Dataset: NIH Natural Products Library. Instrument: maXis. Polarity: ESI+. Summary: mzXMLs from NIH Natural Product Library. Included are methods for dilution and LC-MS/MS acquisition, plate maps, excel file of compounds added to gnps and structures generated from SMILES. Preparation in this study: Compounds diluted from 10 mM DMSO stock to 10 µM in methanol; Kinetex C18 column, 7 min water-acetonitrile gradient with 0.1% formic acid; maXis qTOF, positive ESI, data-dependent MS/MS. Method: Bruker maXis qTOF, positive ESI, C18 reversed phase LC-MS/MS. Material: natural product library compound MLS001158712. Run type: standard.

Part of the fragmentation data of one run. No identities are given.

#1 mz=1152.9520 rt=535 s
149.0399 184
158.9624 269
223.0848 220
226.9551 245
243.9245 192
281.0473 175
282.9557 179
336.9306 171
356.0562 171
357.0717 188
432.0686 179
468.9047 200
523.1530 175
524.1321 179
574.9072 179
595.9745 188
881.8465 208
1151.2625 999

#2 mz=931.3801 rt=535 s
158.9622 371
211.1415 389
221.0858 327
241.0824 333
264.0976 339
277.1076 565
278.1144 471
287.0899 634
305.1004 364
323.1125 892
394.2298 408
848.5907 358
871.6324 465
872.6200 396
927.2539 408
928.6681 999
928.7347 458
929.6690 546

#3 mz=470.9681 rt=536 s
104.0386 114
116.0543 228
117.9720 69
128.1434 187
132.9872 93
169.9617 73
172.1163 999
198.9202 82
200.0587 73
208.0805 106
220.0691 103
268.0227 110
271.0320 77
286.0477 84
288.0338 75
429.2769 86
469.2025 71
469.3750 116

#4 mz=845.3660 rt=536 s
187.0764 333
189.0926 295
207.1006 428
217.0841 272
226.9566 314
233.0806 341
251.0880 295
261.0783 359
279.0866 999
297.0942 367
561.3532 341
673.4633 534
674.4534 265
674.4861 371
733.4841 288
785.5917 454
786.5921 250
842.6551 488

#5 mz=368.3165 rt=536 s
113.1350 999
119.0597 808
121.1426 383
131.0890 956
188.9897 808
267.0070 914
268.9913 893
282.2801 765
307.8112 850
320.1076 829
324.3278 999
338.1814 276
356.1692 786

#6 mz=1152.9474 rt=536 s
115.0782 356
158.9615 333
172.1273 363
198.0482 356
200.9577 363
216.9243 341
226.9518 590
281.0442 363
286.0208 348
294.9455 333
300.0717 348
357.0734 386
371.1641 333
447.9072 446
458.3162 325
465.9103 363
641.4983 356
1151.2859 999

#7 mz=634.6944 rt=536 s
132.9872 178
158.9687 263
197.9829 188
212.8717 219
226.9522 999
265.1436 157
299.1195 168
309.2831 130
370.8305 127
587.4110 144
598.4001 150
598.8597 157
598.9036 209
599.4054 127
602.4498 140
604.3320 140
631.4245 219
632.4301 192

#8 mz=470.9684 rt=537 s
116.0542 797
128.1411 124
129.9868 430
171.9496 168
172.1157 999
173.1185 256
174.1136 151
208.0498 155
266.2853 128
268.0257 128
270.0235 148
286.0396 182
289.1695 131
312.8210 124
405.2599 138
430.7539 124
464.6691 229
469.3443 135

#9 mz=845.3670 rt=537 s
149.0957 218
187.0737 296
189.0924 333
207.1033 374
217.0805 321
226.9510 501
279.0858 999
293.1463 206
297.0993 526
489.2778 197
501.3210 226
518.3658 206
543.3453 197
618.3934 201
674.4789 288
733.4762 399
842.6443 604
843.6532 419

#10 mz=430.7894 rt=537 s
113.0206 306
158.9620 999
169.0908 264
184.8942 176
206.2105 241
225.0690 212
226.9570 564
243.0425 311
283.2570 206
309.2711 505
311.2944 688
312.2829 217
314.3082 194
326.1570 223
366.0625 188
376.2152 182
428.3450 394
429.2352 194

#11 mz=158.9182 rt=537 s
115.0524 69
117.0722 290
122.0863 290
131.0616 305
144.0814 76
145.0781 862
146.0830 999

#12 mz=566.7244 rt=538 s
158.9619 999
175.0588 236
189.0443 205
193.0551 248
226.9509 776
261.1400 236
267.2768 323
272.1009 323
343.2213 267
429.3198 273
465.6650 267
504.3021 230
532.3519 285
563.3176 273
563.3831 360
564.3707 534
564.4045 254
564.8301 273

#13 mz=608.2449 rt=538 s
129.9869 345
226.9520 456
237.1035 284
238.1126 370
266.9970 302
282.2764 308
301.0223 376
317.0432 740
326.1498 290
333.0760 999
334.0535 284
335.0644 432
336.0700 277
373.2102 320
565.2740 629
569.1047 308
576.3695 296
606.4092 771

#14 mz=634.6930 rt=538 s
129.9838 111
146.9287 153
158.9632 356
159.9853 131
173.0475 124
186.1222 116
206.9117 114
221.0147 121
225.8968 124
226.9501 999
229.2263 99
261.2204 101
564.3822 146
598.3771 129
603.4266 106
631.4234 111
631.4531 131
632.3711 106

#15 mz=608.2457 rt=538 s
129.9885 231
226.9518 327
272.0876 204
317.0544 296
318.0629 181
333.0654 411
334.0783 207
335.0661 999
523.2275 184
556.8878 269
564.2740 234
565.2638 334
565.3665 192
566.1408 188
576.3801 284
605.4311 507
605.8340 261
606.3979 277

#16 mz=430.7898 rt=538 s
116.0600 474
117.1217 278
158.9609 999
161.1049 371
166.1045 515
216.1215 350
226.9529 381
253.1169 587
266.8441 381
283.2502 72
310.2883 494
311.2889 752
313.2997 350
322.9013 402
337.1569 288
429.2721 422

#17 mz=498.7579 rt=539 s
158.9648 975
200.0161 214
217.0939 250
226.9526 999
252.8826 178
314.6927 89
354.1020 155
465.1924 202
479.2393 178
496.8389 327

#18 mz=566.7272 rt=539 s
103.9837 184
140.9570 161
158.9614 605
226.9477 999
283.2810 176
299.3429 176
372.1764 154
407.2855 199
507.3367 169
514.7829 150
519.2495 154
532.3425 263
547.8741 165
563.3767 297
564.3721 387
564.6120 248
564.6643 158
565.1184 169

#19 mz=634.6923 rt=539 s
95.9948 160
134.9959 141
158.9654 360
226.9508 999
228.9521 138
240.9556 132
281.2540 141
283.2595 267
354.3005 129
363.2043 129
466.2963 135
513.3750 157
534.1348 135
557.4985 141
558.5376 141
598.4254 132
598.8978 160
602.4097 166

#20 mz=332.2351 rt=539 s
119.0856 236
128.9465 248
129.9905 212
157.0984 30
240.2656 999
241.2677 303
244.1824 103
277.0807 266
289.1592 188
301.1741 236
317.0662 194
319.2032 248
330.1841 157

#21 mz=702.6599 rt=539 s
118.1232 174
123.1109 171
158.9656 741
165.0059 164
189.1317 139
194.9622 151
224.0369 164
226.9512 999
244.9979 164
294.9386 139
311.2984 164
343.1363 155
362.9169 142
511.4153 155
669.4521 268
669.9733 148
670.9385 148
698.9866 161

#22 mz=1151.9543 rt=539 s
149.0422 437
158.9630 999
215.1220 437
226.9506 718
240.0882 426
287.0006 468
299.0502 541
309.7763 437
337.2153 479
355.0563 687
371.0945 426
472.9166 593
482.2023 437
545.9006 437
719.8480 437
748.8439 468
822.6205 448
873.1557 510

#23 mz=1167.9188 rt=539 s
158.9734 251
226.9508 999
256.9596 201
271.9957 196
330.0358 201
404.9512 297
410.2027 205
420.8930 360
430.9054 265
439.1506 205
506.2793 214
532.8799 210
604.9134 201
622.9370 274
624.8310 347
685.4351 205
827.9778 242
1059.1270 242

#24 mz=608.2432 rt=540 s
132.9871 638
135.0030 839
158.9636 542
175.1247 478
223.0789 500
226.9502 532
280.7405 638
283.2639 999
288.1079 500
317.0472 553
333.0728 839
335.0651 819
342.1382 563
468.1466 500
565.2703 670
576.3734 489
605.4046 946
606.4178 819

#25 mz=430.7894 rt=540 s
137.0852 214
150.0939 270
158.9223 127
158.9619 331
159.1733 194
184.8835 133
226.9541 92
227.9746 189
279.1754 214
279.9711 250
283.1466 178
311.2934 999
312.0331 87
312.3029 194
312.3112 224
313.7863 153
316.2591 122
428.3205 107

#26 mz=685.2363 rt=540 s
106.9494 951
128.9580 693
149.0569 725
170.1510 999
209.0329 644
226.2560 854
226.9474 999
227.0740 967
241.9950 774
265.9614 693
283.0361 709
285.0041 822
311.2889 644
329.2448 806
343.2030 757
375.2156 677
481.2592 661
682.4222 709

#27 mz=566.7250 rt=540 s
123.1000 217
124.0913 231
130.1700 198
146.1337 170
158.9637 877
226.9527 999
227.9596 198
268.1007 236
373.1642 207
400.1041 226
400.9127 179
477.9902 203
488.3320 170
498.3222 193
498.7444 179
514.6977 189
532.3384 226
563.3762 448

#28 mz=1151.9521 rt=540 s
113.0342 236
147.0759 349
158.9600 247
193.9383 258
226.9505 999
265.9599 322
267.9965 252
300.0598 236
311.1320 295
343.7194 290
362.9355 505
372.1115 306
420.7628 258
449.1420 274
521.1429 252
566.8615 381
572.8383 252
716.7631 247

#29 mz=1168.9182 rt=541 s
158.9650 453
211.0404 463
214.0813 598
226.9485 999
265.9604 463
291.1869 484
299.0609 463
388.8583 556
470.3885 484
474.9417 474
556.8602 566
583.8899 515
643.4705 453
702.8918 525
719.8515 453
796.8199 484
901.2791 474
1161.7938 463

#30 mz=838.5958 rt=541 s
158.9630 223
197.9641 90
211.0982 73
226.9512 999
227.9476 67
265.9673 117
279.0823 73
294.9455 86
361.8557 86
362.9269 231
363.9372 77
407.2016 68
482.3732 70
566.8757 73
632.4114 85
775.2872 72
835.5828 68
838.6074 114

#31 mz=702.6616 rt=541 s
98.1164 188
122.0050 164
122.0965 174
158.9639 974
201.1889 206
226.9509 999
227.9428 178
287.1492 146
303.1844 181
431.9238 153
433.9695 146
465.2314 164
532.8848 171
591.3998 174
636.5421 174
698.4609 224
699.4080 160
699.4706 149

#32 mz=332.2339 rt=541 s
112.0347 128
197.9836 324
199.1278 265
206.0966 333
240.2671 999
241.2843 504
244.9763 248
248.1389 341
301.1674 256
318.2062 401

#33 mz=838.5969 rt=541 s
151.0096 125
158.9626 290
159.9643 104
169.8033 123
175.0772 113
215.1221 109
226.9511 999
226.9870 176
227.9518 113
294.9332 123
356.9318 113
362.9221 567
430.9133 316
566.8660 125
596.4410 125
618.4055 171
685.4304 106
835.4056 113

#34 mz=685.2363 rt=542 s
122.0577 604
127.1135 560
132.9848 527
197.9052 439
209.9431 516
226.9498 999
229.9562 439
239.0957 461
284.2830 483
285.0141 703
299.0642 560
311.3022 593
341.0236 494
359.0367 604
360.0217 439
569.1285 472
682.0425 472
683.4050 758

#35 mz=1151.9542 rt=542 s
158.9702 449
192.2374 482
205.1035 406
214.9587 406
226.9510 999
227.9505 508
265.9630 652
331.1904 381
362.9240 550
431.0779 364
431.9089 364
508.1443 466
544.1169 694
676.3163 372
689.8509 364
783.6830 415
811.9755 389
1018.7023 381

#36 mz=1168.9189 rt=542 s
171.0114 354
197.9686 403
226.9529 999
296.8412 491
402.9594 427
458.1581 379
465.2099 475
524.8021 346
556.8929 403
605.8932 459
622.9026 354
646.1285 427
759.7877 379
845.8269 354
915.7842 338
991.4953 362
991.7961 362
1167.2704 709

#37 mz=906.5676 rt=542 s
158.9606 148
226.9509 999
227.9595 165
228.9492 145
242.9246 140
284.1219 134
289.9587 131
294.9454 126
315.1133 129
329.2519 129
362.9245 559
371.1679 131
420.8738 176
430.9101 492
456.8385 126
743.3646 143
902.6655 131
904.5681 126

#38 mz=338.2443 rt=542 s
101.1178 886
135.1116 735
184.8888 905
220.0778 641
254.2837 679
292.2133 999
316.0360 207

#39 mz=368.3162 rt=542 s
95.0728 596
100.0778 790
113.1328 402
125.0954 462
128.1185 551
139.0942 671
142.9370 566
149.1268 551
166.1585 805
250.1809 447
252.2945 536
284.9142 522
311.1477 328
324.3317 671
325.3237 999
331.3498 551
334.0907 522

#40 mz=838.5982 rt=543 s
116.0430 118
129.9875 185
154.9605 118
158.9636 725
165.9225 118
173.0841 122
226.9512 999
227.9528 151
233.0752 122
257.9337 127
266.9612 135
294.9383 149
295.9471 142
362.9261 252
363.9317 120
430.9150 154
702.8651 127
788.1967 125

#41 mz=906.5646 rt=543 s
117.9308 177
135.0075 189
158.9640 633
168.8580 201
198.9621 214
226.8490 242
226.9501 999
227.9566 294
242.2860 193
301.0638 185
362.9254 604
363.9229 205
364.9324 214
371.1828 189
408.8899 266
430.9087 552
705.4634 185
719.8511 181

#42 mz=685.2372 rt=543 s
126.0253 531
147.0662 510
150.0426 551
158.9650 583
175.9552 448
181.9830 500
207.0389 520
221.0893 458
225.0361 551
282.0658 458
283.0393 583
301.0534 500
341.0186 999
400.9792 812
418.9967 479
430.9256 551
645.5872 458
683.6182 468

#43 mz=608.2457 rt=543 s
114.1129 999
129.9861 647
135.0029 661
147.0638 838
158.9622 720
200.9554 691
221.0768 661
374.2105 779
394.1862 632
537.7889 705
558.8154 867
573.3572 794
576.8845 647
577.3817 647
586.0075 720
600.6333 794
604.8403 691
605.4138 617

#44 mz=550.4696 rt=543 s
107.9624 666
129.9861 631
145.9629 631
171.0634 859
174.9534 631
184.9104 841
226.9449 648
237.2320 999
241.9887 701
281.0139 684
284.1051 684
296.3273 631
298.3492 771
479.2962 666
481.3070 648
516.2111 648
525.9608 894
547.3414 666

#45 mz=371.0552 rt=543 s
126.8265 282
131.8351 379
176.0608 370
190.0087 403
251.9563 177
255.2271 346
273.8832 226
274.7370 354
282.2798 169
283.2679 467
294.0534 218
324.2798 250
324.3221 540
352.3217 338
368.2935 169
368.4237 999
369.3140 234
369.4258 572

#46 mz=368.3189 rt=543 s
125.0197 562
127.8911 78
184.8942 359
203.0961 546
205.8053 187
231.0046 546
247.2555 999
253.2849 843
282.2631 546
284.2964 406
322.3510 296
324.1652 312
324.3232 546
342.0129 78
343.1512 500
351.1795 296
366.4434 250

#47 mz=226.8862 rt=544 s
116.0666 540
135.0562 489
142.0651 999
170.0784 662
180.0738 326
185.1055 224
193.0911 622
194.1075 184
195.0931 316
196.1088 418
197.1025 357
198.1097 500
209.1170 601
210.1147 724
225.1407 622

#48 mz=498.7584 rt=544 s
144.9260 109
158.9631 999
159.8948 61
172.1142 107
224.8750 84
224.9317 53
226.9473 114
227.9530 92
229.0698 89
229.7903 31
371.1600 74
396.0300 53
431.2500 81
436.4069 58
481.1850 86

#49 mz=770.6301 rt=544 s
135.0030 92
158.9632 802
186.2146 88
225.8401 113
226.9512 999
227.9536 168
265.1111 90
282.9491 88
294.9432 147
294.9689 90
355.3169 113
362.9234 415
366.9009 111
371.1715 94
430.3371 107
430.9106 161
435.4304 111
733.3008 98

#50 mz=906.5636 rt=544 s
143.8451 109
158.9614 320
160.9738 92
200.9520 92
226.9508 999
281.9356 100
294.9384 205
362.9225 666
363.9122 105
421.8740 111
430.9136 346
432.8924 111
498.8893 92
498.9072 96
702.8240 96
715.8096 130
808.2881 94
904.0417 94

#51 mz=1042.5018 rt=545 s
120.9214 118
158.9642 172
226.9509 999
228.8229 137
292.9284 113
295.1125 125
343.1256 120
362.9228 427
365.1075 123
379.2170 123
398.9306 130
430.9123 557
491.4199 137
498.9183 125
543.2075 120
566.8693 123
685.4359 130
845.8504 118

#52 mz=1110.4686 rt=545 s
149.0545 152
158.9649 226
223.9091 143
226.7982 143
226.9517 999
295.9439 133
355.0721 140
362.9247 338
364.9331 174
430.9154 506
498.8978 326
499.9022 199
567.8807 245
620.1739 158
728.5281 140
742.3939 205
903.0845 140
974.8212 136

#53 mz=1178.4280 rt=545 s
135.0122 273
137.1365 278
226.9505 999
227.9596 255
228.9373 229
242.9258 229
265.9543 220
294.8356 233
294.9377 336
362.9266 435
430.9081 546
498.8925 264
499.8963 215
507.1804 237
537.3786 220
566.9005 363
634.8112 233
838.8350 246

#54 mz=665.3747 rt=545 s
116.0495 279
123.0250 229
137.0107 224
158.9658 802
225.9059 246
226.9480 808
230.9261 246
255.9400 235
258.9129 224
293.2827 240
294.9381 273
311.0004 284
311.2949 999
344.1619 229
362.1738 235
430.9359 251
663.3517 235
663.4406 404

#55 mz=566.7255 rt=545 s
126.1193 97
139.9194 133
158.9632 830
165.0368 87
205.1664 99
217.8162 92
218.9191 106
226.9524 999
227.9717 104
228.9490 90
294.9348 99
298.9105 87
362.1852 109
362.9411 92
563.3677 169
563.3893 235
564.3920 244
565.1352 106

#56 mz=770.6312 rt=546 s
136.8197 60
153.9020 56
158.9642 359
163.1731 60
197.9753 71
216.9120 63
226.9501 999
227.9488 56
228.9563 81
294.9407 96
301.2056 63
362.9203 197
363.9334 106
373.2374 67
420.8895 54
430.9133 117
634.8815 62
665.1317 56

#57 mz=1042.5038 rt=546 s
158.9620 185
225.7743 119
226.9538 999
227.9627 90
242.9268 130
295.2664 90
362.9223 501
410.1831 82
430.9109 540
446.8841 95
456.8728 99
498.8928 375
566.8795 117
634.8689 165
705.3002 104
717.4561 86
730.5602 88
906.7967 112

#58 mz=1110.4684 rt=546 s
136.1153 132
153.0858 144
158.9645 129
165.0905 146
226.7443 132
226.9512 999
282.1830 123
302.2012 126
311.0531 123
362.9290 462
375.2588 123
430.9145 508
488.1913 129
498.8974 284
565.1286 169
625.1204 129
634.8932 244
733.2847 129

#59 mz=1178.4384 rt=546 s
174.9352 173
187.8205 128
204.1470 150
226.9489 999
294.9369 208
323.9899 138
362.9316 468
430.9115 224
431.9381 157
469.9442 128
498.8995 199
566.8905 230
601.5023 150
634.8650 282
651.8735 128
702.8834 173
796.8314 141
1058.6815 144

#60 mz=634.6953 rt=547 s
105.9042 131
156.9465 101
158.9631 969
216.9209 122
226.0103 96
226.9507 999
227.9531 108
252.8731 133
253.9027 110
274.2125 135
283.2610 103
294.9451 110
296.9612 106
311.2903 172
343.1325 96
362.9224 241
567.1356 96
598.3912 131
